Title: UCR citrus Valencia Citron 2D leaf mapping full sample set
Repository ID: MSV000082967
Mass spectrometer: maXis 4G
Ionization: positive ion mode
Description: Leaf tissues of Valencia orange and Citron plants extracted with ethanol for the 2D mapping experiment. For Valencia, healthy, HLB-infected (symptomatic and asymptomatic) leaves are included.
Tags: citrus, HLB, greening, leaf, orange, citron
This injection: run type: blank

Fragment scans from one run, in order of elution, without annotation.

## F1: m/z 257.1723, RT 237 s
98.9635 [0.03],
115.0689 [0.04],
145.0696 [0.04],
165.0511 [0.03],
166.0718 [0.03],
223.1731 [0.05],
241.1826 [0.03],
255.1534 [0.03],
255.1941 [0.03],
257.1721 [1.00]

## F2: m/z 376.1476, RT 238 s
87.0939 [0.11],
130.0632 [0.33],
149.0563 [0.08],
156.0161 [0.08],
160.1411 [0.05],
172.0372 [0.05],
174.9525 [0.08],
181.9598 [0.05],
185.0756 [0.09],
185.1095 [0.06],
187.0971 [0.06],
191.0888 [0.06],
203.0109 [0.08],
213.1410 [0.10],
223.0806 [0.07],
225.0979 [0.09],
234.0731 [0.09],
253.0928 [0.08],
261.0410 [0.06],
261.0939 [0.05],
262.1048 [0.13],
269.0776 [0.06],
283.1543 [0.08],
288.1215 [0.08],
299.1147 [0.05],
307.9552 [0.06],
312.9653 [0.07],
325.1164 [0.05],
332.9506 [0.06],
346.0646 [0.12],
347.0853 [0.08],
356.1357 [0.12],
364.0963 [0.05],
374.1625 [0.10],
374.1965 [0.07],
376.1477 [1.00]

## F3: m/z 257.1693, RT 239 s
85.0282 [0.09],
113.0557 [0.11],
121.0990 [0.11],
149.1124 [0.05],
171.0147 [0.15],
177.9591 [0.09],
197.1700 [0.12],
220.1726 [0.09],
223.1712 [0.08],
240.1962 [0.12],
255.1400 [0.09],
257.1719 [1.00]

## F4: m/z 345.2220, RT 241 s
130.9626 [0.06],
139.0770 [0.05],
150.0597 [0.03],
153.0154 [0.03],
155.0300 [0.03],
157.0976 [0.03],
223.0499 [0.04],
260.9279 [0.03],
267.1227 [0.04],
271.0967 [0.04],
273.1228 [0.05],
294.0946 [0.03],
296.9985 [0.03],
305.0913 [0.04],
324.0268 [0.02],
328.1125 [0.02],
343.2050 [0.39],
345.2253 [1.00]

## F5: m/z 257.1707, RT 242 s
84.9581 [0.04],
109.1026 [0.05],
157.0037 [0.04],
163.0357 [0.09],
164.1158 [0.04],
178.1337 [0.05],
199.0730 [0.07],
203.1414 [0.06],
213.0753 [0.07],
220.8789 [0.05],
227.1957 [0.05],
231.0264 [0.05],
257.1709 [1.00]

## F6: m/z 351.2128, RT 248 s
101.0632 [0.03],
102.0623 [0.03],
107.0854 [0.03],
117.0903 [0.04],
143.0923 [0.03],
145.0462 [0.05],
147.0422 [0.06],
161.1315 [0.03],
165.1068 [0.04],
209.1110 [0.04],
209.1589 [0.03],
217.1506 [0.03],
229.1091 [0.03],
245.1477 [0.03],
247.1769 [0.03],
250.1667 [0.05],
252.0916 [0.03],
253.1774 [0.04],
255.0574 [0.03],
261.0069 [0.03],
268.1420 [0.03],
271.1473 [0.03],
278.0187 [0.03],
278.2263 [0.03],
287.0387 [0.03],
287.0836 [0.03],
296.0663 [0.05],
298.1797 [0.03],
304.1825 [0.03],
326.0835 [0.04],
327.0880 [0.03],
327.2138 [0.03],
329.0591 [0.05],
332.1426 [0.03],
349.1937 [0.04],
351.2126 [1.00]

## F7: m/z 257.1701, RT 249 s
97.0288 [0.08],
107.0816 [0.08],
121.1023 [0.10],
125.0929 [0.09],
127.0829 [0.16],
155.0533 [0.10],
163.0736 [0.11],
167.1040 [0.08],
180.0938 [0.08],
187.1426 [0.09],
205.1537 [0.19],
210.1220 [0.08],
211.1284 [0.08],
223.1677 [0.11],
237.1646 [0.09],
239.1091 [0.11],
239.1456 [0.10],
241.1777 [0.09],
257.1713 [1.00]

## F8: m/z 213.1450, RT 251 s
83.0867 [0.07],
85.0650 [0.18],
95.0832 [0.25],
99.0784 [0.07],
101.0951 [0.05],
109.1000 [0.11],
115.0701 [0.05],
133.0991 [0.08],
137.1352 [0.17],
149.9426 [0.07],
154.0875 [0.07],
156.0719 [0.07],
159.1189 [0.06],
161.1307 [0.11],
179.1433 [0.29],
197.1450 [0.06],
213.1445 [1.00]

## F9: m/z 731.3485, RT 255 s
98.0682 [0.05],
149.0560 [0.03],
197.1322 [0.05],
207.0650 [0.06],
221.0802 [0.03],
248.1159 [0.04],
269.1700 [0.07],
271.1844 [0.08],
276.2094 [0.04],
282.9816 [0.03],
305.1039 [0.05],
315.0368 [0.04],
316.1227 [0.03],
323.0295 [0.04],
325.1213 [0.08],
341.1382 [0.04],
344.2788 [0.07],
347.1873 [0.04],
353.0767 [0.04],
369.1226 [0.06],
374.6620 [0.04],
405.2390 [0.04],
411.2246 [0.04],
457.2138 [0.06],
486.1584 [0.05],
493.2065 [0.03],
535.0525 [0.04],
567.0231 [0.04],
569.2428 [0.04],
569.2955 [0.15],
570.3235 [0.04],
571.1629 [0.04],
616.0396 [0.04],
649.2283 [0.05],
667.3607 [0.05],
731.3504 [1.00]

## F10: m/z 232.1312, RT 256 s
133.0638 [0.06],
145.1231 [0.11],
155.0797 [0.09],
159.1175 [0.10],
165.0423 [0.07],
174.0880 [0.10],
175.1025 [0.05],
178.1418 [0.16],
178.9958 [0.11],
181.0486 [0.10],
191.0478 [0.06],
191.9484 [0.11],
200.1000 [0.11],
203.1095 [0.14],
204.1154 [0.10],
213.0560 [0.09],
219.0811 [0.05],
232.1305 [1.00]

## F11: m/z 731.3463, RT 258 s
95.0575 [0.04],
135.1198 [0.05],
153.0899 [0.03],
163.0462 [0.03],
177.0058 [0.03],
185.0661 [0.03],
197.1320 [0.03],
270.1777 [0.10],
275.1219 [0.03],
282.1446 [0.04],
287.0430 [0.03],
293.1303 [0.04],
304.9567 [0.03],
325.1208 [0.07],
347.0533 [0.03],
374.1497 [0.04],
408.2462 [0.03],
430.2758 [0.03],
437.0656 [0.03],
443.1823 [0.04],
543.2376 [0.06],
569.2892 [0.15],
571.2827 [0.03],
593.2469 [0.04],
634.2541 [0.03],
639.1963 [0.03],
647.2839 [0.03],
679.3045 [0.04],
700.6808 [0.03],
705.3501 [0.04],
711.2782 [0.05],
716.3448 [0.05],
728.3467 [0.03],
728.3934 [0.03],
728.8649 [0.04],
731.3406 [1.00]

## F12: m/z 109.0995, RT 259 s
79.0521 [0.19],
81.0698 [0.17],
94.0423 [0.05],
97.9512 [0.07],
107.0847 [0.07],
109.1001 [1.00]

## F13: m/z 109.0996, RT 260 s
89.5021 [0.14],
91.0564 [0.08],
96.5094 [0.12],
109.0996 [1.00]

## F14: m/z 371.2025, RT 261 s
111.0879 [0.02],
145.0484 [0.02],
149.0064 [0.03],
207.0609 [0.03],
214.0713 [0.02],
217.0070 [0.03],
218.2352 [0.02],
221.0638 [0.04],
231.1326 [0.03],
253.0864 [0.02],
255.0894 [0.03],
309.1622 [0.03],
309.2664 [0.03],
311.1829 [0.02],
333.9359 [0.04],
337.1393 [0.03],
351.9566 [0.03],
367.4395 [0.02],
369.1886 [0.04],
369.2279 [0.06],
371.2027 [1.00]

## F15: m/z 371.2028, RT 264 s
161.0573 [0.03],
165.0491 [0.02],
171.0975 [0.02],
175.0315 [0.02],
175.1192 [0.03],
186.0297 [0.02],
197.0569 [0.02],
207.1235 [0.03],
225.0420 [0.03],
236.1422 [0.03],
240.1414 [0.02],
244.0926 [0.04],
253.0461 [0.02],
260.0966 [0.02],
271.0565 [0.05],
286.0756 [0.05],
287.0471 [0.03],
295.0974 [0.03],
295.8615 [0.03],
296.8616 [0.03],
301.0753 [0.03],
303.1108 [0.03],
311.1529 [0.02],
314.0789 [0.08],
315.1876 [0.02],
317.0571 [0.02],
317.9298 [0.02],
318.0720 [0.04],
323.0343 [0.03],
331.0690 [0.02],
342.0687 [0.04],
345.0291 [0.02],
346.0981 [0.03],
360.0673 [0.06],
369.2225 [0.16],
371.2011 [1.00]

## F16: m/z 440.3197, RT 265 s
115.0731 [0.56],
117.0885 [0.63],
118.9317 [0.06],
147.1169 [0.12],
158.0538 [0.13],
173.1099 [0.18],
175.1035 [0.11],
175.1313 [1.00],
176.1333 [0.18],
189.7781 [0.09],
191.9815 [0.13],
193.1471 [0.09],
201.0393 [0.08],
231.1418 [0.07],
233.0399 [0.10],
233.1744 [0.20],
241.1595 [0.13],
247.1676 [0.12],
285.0160 [0.09],
289.1942 [0.18],
309.2254 [0.14],
311.0736 [0.08],
325.0451 [0.09],
347.2438 [0.18],
349.7159 [0.11],
392.1943 [0.07],
394.9614 [0.09],
397.0770 [0.16],
400.1780 [0.08],
405.2723 [0.08],
405.3262 [0.08],
406.2862 [0.10],
423.3058 [0.20],
425.1669 [0.08],
425.3109 [0.49],
440.3200 [0.77]

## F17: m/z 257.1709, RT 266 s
81.0143 [0.14],
81.0290 [0.13],
95.0466 [0.40],
121.0649 [0.07],
125.0508 [0.12],
126.0625 [0.23],
127.0630 [0.06],
134.9209 [0.13],
137.0955 [0.09],
143.0192 [0.08],
151.1039 [0.05],
157.0942 [0.13],
158.0553 [0.16],
159.0598 [0.13],
169.0800 [0.30],
171.0891 [0.06],
183.1429 [0.09],
213.1611 [0.11],
215.1053 [0.10],
218.1488 [0.11],
222.1486 [0.13],
222.1890 [0.12],
232.8577 [0.11],
237.1876 [0.18],
240.1923 [0.13],
257.1698 [1.00]

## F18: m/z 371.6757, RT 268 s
165.0527 [0.03],
181.0125 [0.05],
199.1279 [0.02],
229.0932 [0.02],
234.1218 [0.04],
271.1118 [0.03],
272.1400 [0.03],
279.1312 [0.03],
285.1379 [0.05],
292.1275 [0.03],
299.0531 [0.05],
299.1483 [0.02],
312.1507 [0.03],
313.0724 [0.03],
315.0866 [0.12],
318.1440 [0.03],
326.6614 [0.07],
327.0488 [0.05],
328.0563 [0.03],
328.1497 [0.08],
329.0975 [0.06],
336.1720 [0.03],
340.6539 [0.12],
341.1551 [0.06],
342.0704 [0.06],
343.0804 [0.94],
344.0843 [0.25],
349.6639 [0.08],
350.1650 [0.05],
357.0986 [0.13],
358.1023 [0.10],
359.1030 [0.04],
360.0822 [0.04],
362.6697 [0.09],
369.2216 [0.05],
371.6747 [1.00]

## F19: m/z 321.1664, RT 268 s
102.0870 [0.29],
110.0944 [0.37],
111.0773 [0.40],
135.0756 [0.29],
152.0714 [0.34],
175.1328 [0.31],
197.0062 [0.19],
202.1010 [1.00],
216.1177 [0.24],
242.1659 [0.44],
248.1624 [0.18],
262.8078 [0.19],
263.0481 [0.29],
263.1616 [0.47],
267.1172 [0.27],
279.1917 [0.31],
319.0717 [0.31],
319.1855 [0.29]

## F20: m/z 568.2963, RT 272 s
99.0415 [1.00],
101.0466 [0.04],
137.1270 [0.07],
157.0834 [0.05],
207.1259 [0.05],
232.1246 [0.05],
247.9543 [0.08],
253.1264 [0.08],
266.9866 [0.09],
270.0388 [0.09],
293.1714 [0.06],
299.0496 [0.05],
301.0310 [0.07],
308.0901 [0.07],
317.2061 [0.06],
326.1495 [0.05],
335.0500 [0.05],
340.1448 [0.06],
343.1336 [0.13],
347.1632 [0.14],
349.1714 [0.06],
375.0996 [0.09],
391.2006 [0.09],
393.1496 [0.06],
395.0983 [0.06],
407.1173 [0.06],
431.0830 [0.08],
482.0744 [0.04],
482.1479 [0.04],
508.7583 [0.08],
512.7106 [0.06],
535.7975 [0.06],
547.3403 [0.04],
551.2794 [0.08],
565.3461 [0.07],
568.2974 [0.28]

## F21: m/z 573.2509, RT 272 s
117.0878 [0.03],
147.1238 [0.05],
169.0972 [0.03],
191.0940 [0.02],
197.1034 [0.03],
211.0655 [0.04],
218.0518 [0.02],
219.0871 [0.03],
224.0786 [0.03],
229.1209 [0.04],
233.0547 [0.03],
259.1020 [0.03],
260.1073 [0.03],
292.1301 [0.05],
297.2375 [0.02],
300.0696 [0.03],
311.0404 [0.03],
324.1629 [0.04],
325.1118 [0.03],
339.1584 [0.03],
343.1364 [0.03],
346.0577 [0.03],
370.3868 [0.04],
377.2014 [0.03],
394.2759 [0.03],
399.0538 [0.03],
402.2169 [0.03],
467.0744 [0.04],
482.2823 [0.02],
527.2990 [0.04],
569.2972 [0.03],
570.2499 [0.03],
570.3002 [0.14],
571.2162 [0.07],
571.3004 [0.04],
573.2486 [1.00]

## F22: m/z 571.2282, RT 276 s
99.0411 [0.05],
105.0678 [0.05],
117.0692 [0.19],
118.0720 [0.04],
127.0248 [0.06],
127.0410 [0.10],
129.0733 [0.05],
148.0871 [0.04],
159.1149 [0.39],
173.0097 [0.05],
178.1252 [0.06],
185.0544 [0.03],
201.1172 [0.05],
221.0671 [0.04],
225.1238 [0.05],
249.1441 [0.04],
250.0656 [0.05],
251.0978 [0.03],
267.1469 [0.05],
305.0766 [0.05],
321.1624 [0.03],
323.1772 [0.34],
342.0575 [0.05],
349.0365 [0.03],
349.1916 [0.05],
373.1665 [0.05],
416.1051 [0.04],
453.9501 [0.04],
469.6981 [0.04],
473.1962 [0.04],
473.7675 [0.06],
479.1450 [0.04],
509.1259 [0.04],
569.2263 [0.04],
569.2924 [1.00],
571.2258 [0.40]

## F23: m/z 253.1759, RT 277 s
97.0625 [0.03],
109.0241 [0.02],
109.0622 [0.03],
121.0971 [0.03],
139.0611 [0.03],
177.1525 [0.03],
187.0777 [0.03],
190.1187 [0.02],
209.0870 [0.04],
235.1635 [0.04],
237.1793 [0.02],
248.9957 [0.02],
253.1763 [1.00]

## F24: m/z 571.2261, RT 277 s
159.1136 [0.11],
160.1211 [0.04],
173.1209 [0.03],
209.0417 [0.03],
214.0973 [0.04],
220.1289 [0.05],
242.9588 [0.04],
245.1448 [0.07],
255.0183 [0.06],
267.1364 [0.04],
278.0341 [0.05],
296.9429 [0.03],
300.0919 [0.05],
305.2402 [0.03],
321.2029 [0.04],
351.2143 [0.04],
367.1831 [0.05],
373.1151 [0.05],
401.1762 [0.02],
416.1809 [0.06],
432.0502 [0.05],
460.6882 [0.06],
471.2115 [0.04],
472.1570 [0.04],
494.9053 [0.06],
524.0292 [0.03],
525.1205 [0.02],
527.2288 [0.02],
561.8506 [0.03],
567.7663 [0.05],
568.1799 [0.05],
568.2468 [0.02],
569.1591 [0.03],
569.2923 [1.00],
571.2341 [0.09]

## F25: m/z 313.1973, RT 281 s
86.0636 [0.01],
102.0903 [0.03],
149.0578 [0.01],
151.0312 [0.02],
154.0627 [0.01],
161.0956 [0.01],
179.0881 [0.02],
212.9620 [0.01],
234.9613 [0.01],
237.0237 [0.01],
241.1189 [0.02],
242.0108 [0.02],
253.1769 [0.02],
271.1400 [0.01],
271.2056 [0.01],
278.1484 [0.01],
297.2232 [0.02],
311.1771 [0.07],
313.1972 [1.00]

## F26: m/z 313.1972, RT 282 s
101.0960 [0.01],
227.1257 [0.01],
234.0893 [0.01],
309.1530 [0.01],
311.1819 [0.02],
313.1982 [1.00]

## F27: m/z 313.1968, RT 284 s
89.0586 [0.01],
122.0625 [0.01],
122.1012 [0.01],
131.0453 [0.01],
131.0761 [0.01],
156.0975 [0.01],
163.0242 [0.01],
165.0782 [0.02],
176.1017 [0.01],
193.0985 [0.01],
193.1261 [0.01],
194.0909 [0.01],
196.1395 [0.01],
197.0556 [0.02],
207.1347 [0.01],
216.0973 [0.01],
223.8190 [0.01],
227.7598 [0.01],
237.0267 [0.01],
252.8128 [0.01],
252.9838 [0.01],
254.0566 [0.11],
260.0049 [0.01],
271.0630 [0.02],
277.2160 [0.01],
280.1540 [0.01],
282.0533 [0.07],
285.0352 [0.01],
287.1203 [0.01],
293.0942 [0.01],
295.1386 [0.01],
299.0525 [0.01],
300.0588 [0.07],
301.0571 [0.01],
311.1782 [0.03],
313.1951 [1.00]

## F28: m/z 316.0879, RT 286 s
105.0320 [0.03],
119.0443 [0.03],
136.0126 [0.14],
141.0621 [0.03],
145.0738 [0.03],
150.0640 [0.04],
152.0538 [0.03],
154.0245 [0.05],
168.0524 [0.04],
169.0254 [0.03],
169.0575 [0.11],
170.0296 [0.05],
175.1436 [0.03],
197.0558 [0.07],
198.0622 [0.07],
208.0537 [0.04],
223.0591 [0.04],
226.0608 [0.16],
226.0888 [0.05],
227.0591 [0.04],
241.0467 [0.03],
242.0618 [0.04],
254.0553 [1.00],
255.0590 [0.27],
270.0469 [0.03],
271.0603 [0.04],
282.0510 [0.93],
282.0922 [0.04],
283.0497 [0.20],
298.0314 [0.04],
299.0631 [0.06],
300.0593 [0.45],
301.0685 [0.04],
310.1471 [0.04],
312.9810 [0.03],
316.0875 [0.91]

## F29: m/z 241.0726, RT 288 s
109.0610 [0.05],
136.1034 [0.02],
154.1158 [0.02],
160.9317 [0.03],
188.1001 [0.03],
189.0192 [0.04],
190.9979 [0.15],
192.0054 [0.03],
194.9938 [0.04],
207.0311 [0.15],
208.0360 [0.03],
208.9812 [0.04],
209.0066 [0.14],
223.0614 [0.33],
224.0627 [0.17],
225.0417 [1.00],
225.1622 [0.06],
226.0421 [0.18],
227.0311 [0.07],
228.0148 [0.02],
231.0992 [0.03],
237.2916 [0.03],
239.1427 [0.02],
241.0746 [0.04]

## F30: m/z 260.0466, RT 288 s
75.0279 [0.12],
100.9920 [0.10],
148.9898 [0.23],
149.0494 [0.14],
154.0759 [0.15],
158.0231 [0.38],
160.9916 [0.11],
163.0734 [0.11],
167.0064 [0.12],
167.0474 [0.14],
168.0230 [0.20],
174.0885 [0.14],
174.9186 [0.10],
177.0938 [0.13],
178.0264 [0.12],
183.0254 [0.12],
186.0278 [0.99],
187.0264 [0.23],
193.0078 [0.11],
195.0306 [0.59],
196.0331 [0.39],
203.1111 [0.18],
205.0254 [0.13],
206.9716 [0.12],
207.0308 [0.40],
209.0161 [0.18],
210.9963 [0.13],
223.0598 [0.35],
224.0374 [0.22],
224.0649 [0.75],
224.9893 [0.15],
225.0427 [0.57],
226.0405 [0.22],
243.0056 [0.17],
248.9382 [0.10],
260.0446 [1.00]

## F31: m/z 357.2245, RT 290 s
83.0829 [0.02],
114.9577 [0.02],
170.0759 [0.03],
223.1290 [0.03],
241.1050 [0.03],
243.0552 [0.02],
251.1584 [0.02],
257.2259 [0.01],
279.0214 [0.03],
288.0981 [0.02],
301.1017 [0.02],
314.0426 [0.02],
315.0429 [0.02],
329.0641 [0.10],
330.0760 [0.02],
344.0772 [0.01],
355.2274 [0.02],
355.3940 [0.02],
357.2231 [1.00]

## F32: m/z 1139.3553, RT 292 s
365.0627 [0.07],
366.0647 [0.02],
380.0871 [0.04],
395.1095 [1.00],
396.1123 [0.21],
397.1111 [0.02],
436.1324 [0.01],
767.2308 [0.14],
768.2360 [0.04],
769.2393 [0.02]

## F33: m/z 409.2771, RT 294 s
99.0739 [0.07],
101.0560 [0.22],
102.0623 [0.12],
117.0891 [0.11],
121.0637 [0.03],
175.1286 [0.03],
193.1428 [0.05],
197.1120 [0.05],
202.1030 [0.03],
241.1281 [0.04],
251.0871 [0.03],
263.0574 [0.04],
272.1133 [0.07],
289.0707 [0.04],
289.1839 [0.03],
295.9836 [0.05],
299.0833 [0.02],
315.0671 [0.05],
333.2077 [0.03],
347.0988 [0.03],
366.0722 [0.04],
367.0482 [0.04],
367.0744 [0.04],
375.2589 [0.03],
377.0359 [0.04],
387.2586 [0.07],
407.1590 [0.02],
407.2384 [1.00]

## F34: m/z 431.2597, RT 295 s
114.0681 [0.03],
162.1347 [0.04],
168.0944 [0.04],
191.0559 [0.03],
219.0323 [0.03],
285.0695 [0.03],
325.0989 [0.02],
342.0269 [0.02],
343.0348 [0.05],
345.1035 [0.02],
358.9435 [0.02],
369.1950 [0.02],
371.2350 [0.07],
386.1477 [0.02],
407.0124 [0.03],
407.0666 [0.02],
419.0745 [0.04],
421.1216 [0.03],
425.7463 [0.02],
429.2797 [0.32],
429.3293 [0.03],
431.2605 [1.00]

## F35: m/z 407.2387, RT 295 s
83.0491 [0.05],
101.0590 [0.19],
102.0652 [0.04],
117.0857 [0.05],
119.0858 [0.03],
157.0766 [0.05],
159.1026 [0.03],
165.0844 [0.05],
175.0409 [0.07],
191.1046 [0.05],
199.0238 [0.07],
219.0427 [0.04],
237.0535 [0.04],
259.0907 [0.03],
262.0971 [0.03],
275.1644 [0.07],
281.1541 [0.04],
324.1865 [0.04],
350.0548 [0.05],
352.0426 [0.03],
367.0807 [0.10],
368.0628 [0.05],
368.1096 [0.04],
371.8575 [0.03],
375.0667 [0.03],
390.0823 [0.12],
391.1933 [0.04],
405.1174 [0.17],
405.1898 [0.04],
405.2235 [0.11],
405.2692 [0.09],
407.2390 [1.00]

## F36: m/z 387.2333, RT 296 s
119.0835 [0.03],
127.0758 [0.03],
137.0581 [0.02],
149.0219 [0.02],
165.0499 [0.03],
169.0068 [0.02],
177.0519 [0.03],
202.0863 [0.02],
210.0861 [0.02],
227.0355 [0.02],
227.1436 [0.02],
241.1815 [0.03],
247.0961 [0.03],
247.2438 [0.02],
259.0981 [0.01],
262.0424 [0.03],
273.1120 [0.02],
275.1111 [0.03],
277.1738 [0.02],
300.9107 [0.02],
309.0975 [0.03],
312.0516 [0.02],
313.2016 [0.09],
317.1760 [0.02],
319.0742 [0.02],
321.1447 [0.02],
327.0461 [0.04],
345.0945 [0.02],
359.0348 [0.03],
359.0745 [0.27],
361.0848 [0.02],
366.0865 [0.04],
373.1927 [0.02],
385.1936 [0.04],
385.2519 [0.05],
387.2356 [1.00]

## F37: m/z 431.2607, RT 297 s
122.0814 [0.06],
145.0287 [0.06],
149.0362 [0.06],
193.0787 [0.08],
273.1614 [0.05],
284.0863 [0.07],
287.1760 [0.05],
295.0416 [0.04],
299.1360 [0.06],
323.1830 [0.11],
349.2287 [0.06],
364.1317 [0.04],
371.1839 [0.04],
371.2472 [0.04],
372.2503 [0.09],
384.1138 [0.04],
390.0841 [0.04],
403.1094 [0.06],
419.0157 [0.04],
426.9831 [0.04],
429.2113 [0.08],
429.2844 [0.28],
429.3758 [0.04],
431.2623 [1.00]

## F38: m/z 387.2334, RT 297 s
106.0866 [0.08],
109.1002 [0.05],
129.1232 [0.08],
149.0512 [0.06],
160.0260 [0.08],
162.0372 [0.05],
183.1121 [0.03],
197.1151 [0.06],
207.1367 [0.06],
209.0419 [0.05],
213.2129 [0.08],
246.8879 [0.05],
254.1141 [0.06],
255.1487 [0.07],
257.1452 [0.04],
267.8305 [0.03],
272.1540 [0.05],
283.2214 [0.06],
290.0992 [0.04],
313.1975 [0.14],
314.1958 [0.06],
322.1322 [0.05],
329.1014 [0.08],
331.0717 [0.04],
342.0707 [0.04],
343.0450 [0.05],
344.0494 [0.07],
359.0714 [0.25],
360.0816 [0.07],
368.0005 [0.05],
369.6619 [0.05],
373.0905 [0.03],
385.1740 [0.04],
385.2015 [0.05],
385.2505 [0.09],
387.2338 [1.00]

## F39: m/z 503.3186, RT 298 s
115.0799 [0.02],
117.0910 [0.02],
171.0918 [0.01],
175.1123 [0.01],
187.7759 [0.01],
210.9890 [0.01],
241.1042 [0.01],
282.2030 [0.02],
291.2054 [0.01],
293.0845 [0.01],
296.0085 [0.01],
312.8136 [0.01],
313.1989 [0.01],
315.6616 [0.01],
319.1585 [0.01],
332.9462 [0.01],
344.0052 [0.01],
357.2104 [0.01],
361.1135 [0.01],
416.1564 [0.01],
423.2121 [0.01],
433.2183 [0.01],
434.7721 [0.01],
461.2065 [0.01],
469.1426 [0.01],
470.9306 [0.01],
483.3555 [0.01],
489.2890 [0.01],
500.3823 [0.01],
500.6090 [0.01],
501.3030 [0.23],
503.3188 [1.00]

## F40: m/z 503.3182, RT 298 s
116.0641 [0.01],
117.0885 [0.01],
233.1782 [0.01],
263.0519 [0.01],
265.1337 [0.01],
270.1193 [0.01],
271.1441 [0.01],
278.9979 [0.01],
328.1463 [0.01],
331.2072 [0.01],
349.2477 [0.01],
385.2171 [0.01],
397.1206 [0.01],
483.3644 [0.01],
484.3596 [0.01],
501.3065 [0.09],
503.3192 [1.00]
